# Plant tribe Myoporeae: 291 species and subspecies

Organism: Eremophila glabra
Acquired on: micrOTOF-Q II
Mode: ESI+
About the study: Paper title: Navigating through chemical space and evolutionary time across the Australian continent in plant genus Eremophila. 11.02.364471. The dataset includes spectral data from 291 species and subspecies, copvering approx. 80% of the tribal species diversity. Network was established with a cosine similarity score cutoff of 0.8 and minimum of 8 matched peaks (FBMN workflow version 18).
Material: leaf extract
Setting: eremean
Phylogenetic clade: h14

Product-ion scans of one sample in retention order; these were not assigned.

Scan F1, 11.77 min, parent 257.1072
MZ,Abundance
143.0865,0.172
155.0881,0.157
157.0647,0.366
158.0704,0.122
166.0747,0.123
168.0948,0.127
169.0642,0.133
171.0813,1.000
183.0827,0.190
184.0882,0.170
185.0952,0.234
198.1059,0.128
201.0540,0.130
211.1099,0.262
213.1295,0.436
215.0679,0.178
239.1078,0.998
240.1114,0.323

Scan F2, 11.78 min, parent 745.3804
MZ,Abundance
257.1182,0.074
295.1667,0.051
313.1811,0.112
317.1387,1.000
318.1412,0.178
355.1904,0.454
356.1937,0.076
373.2004,0.493
374.2037,0.107

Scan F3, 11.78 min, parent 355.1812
MZ,Abundance
83.0495,0.271
197.0952,0.069
203.1121,0.048
211.1090,0.113
212.1083,0.048
225.1241,0.060
239.1067,0.062
241.1216,0.070
253.1243,0.216
267.1744,0.444
268.1849,0.052
277.1583,0.076
280.1491,0.078
295.1705,1.000
296.1706,0.254
297.1834,0.116
313.1781,0.124
355.1857,0.045

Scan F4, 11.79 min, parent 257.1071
MZ,Abundance
143.0877,0.157
157.0658,0.431
158.0692,0.115
159.0762,0.109
171.0807,0.796
172.0859,0.124
183.0800,0.249
183.1152,0.199
185.0928,0.178
185.1256,0.126
197.0980,0.127
198.1025,0.130
201.0554,0.173
211.1107,0.333
213.1264,0.648
214.1295,0.114
239.1046,1.000
240.1093,0.130

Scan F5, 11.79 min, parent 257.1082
MZ,Abundance
143.0897,0.177
155.0828,0.192
157.0625,0.532
171.0814,0.992
183.0791,0.214
183.1152,0.229
184.0852,0.174
185.1017,0.214
195.0831,0.176
197.0915,0.208
198.1078,0.217
201.0575,0.297
211.1111,0.373
212.1166,0.212
213.1264,0.620
215.0721,0.293
239.1068,1.000
240.1162,0.234

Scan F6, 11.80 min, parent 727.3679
MZ,Abundance
257.1115,0.063
295.1675,0.111
296.1671,0.059
313.1747,0.067
317.1357,0.597
318.1404,0.115
355.1920,1.000
356.1901,0.201
357.2167,0.042
373.2004,0.113
374.1964,0.047

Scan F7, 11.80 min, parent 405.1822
MZ,Abundance
201.0540,0.067
203.0705,0.323
215.0723,0.082
229.0863,0.322
230.0932,0.152
239.1112,0.061
242.0887,0.071
243.1001,0.085
257.1175,0.180
258.1273,0.140
271.1171,0.061
310.1630,0.146
311.1621,0.149
313.1471,1.000
314.1465,0.210
328.1632,0.095
345.1667,0.333
346.1980,0.106

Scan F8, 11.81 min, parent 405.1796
MZ,Abundance
177.0536,0.077
201.0889,0.103
203.0731,0.340
229.0828,0.540
230.0963,0.302
231.1041,0.094
239.1058,0.111
243.1038,0.148
255.0974,0.086
257.1211,0.266
258.1235,0.557
259.1236,0.133
310.1614,0.100
311.1657,0.174
313.1446,1.000
314.1448,0.201
345.1705,0.381
346.1696,0.108

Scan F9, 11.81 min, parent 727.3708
MZ,Abundance
214.1418,0.054
257.1206,0.097
295.1647,0.212
296.1843,0.059
317.1390,0.668
318.1379,0.138
318.2245,0.049
349.2480,0.044
355.1881,1.000
356.1970,0.227
373.1969,0.144

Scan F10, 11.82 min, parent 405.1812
MZ,Abundance
201.0923,0.089
203.0725,0.337
215.0717,0.074
229.0842,0.488
230.0897,0.200
243.1064,0.102
257.1158,0.195
258.1275,0.344
269.1146,0.083
270.1285,0.074
310.1549,0.106
311.1654,0.199
312.1647,0.070
313.1443,1.000
314.1505,0.234
315.1462,0.078
345.1687,0.412
346.1788,0.105

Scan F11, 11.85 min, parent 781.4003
MZ,Abundance
109.0991,0.059
123.1153,0.046
203.0700,0.163
217.0867,0.057
243.1040,0.047
257.1188,0.300
313.1792,1.000
314.1844,0.187
317.1398,0.851
318.1456,0.178
355.1923,0.075
373.2009,0.856
374.2023,0.233
375.2070,0.045

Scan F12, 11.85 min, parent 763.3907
MZ,Abundance
203.0709,0.062
257.1172,0.153
295.1743,0.048
313.1809,0.335
314.1803,0.072
317.1381,1.000
318.1421,0.186
355.1887,0.257
356.1958,0.047
373.2004,0.603
374.2066,0.148
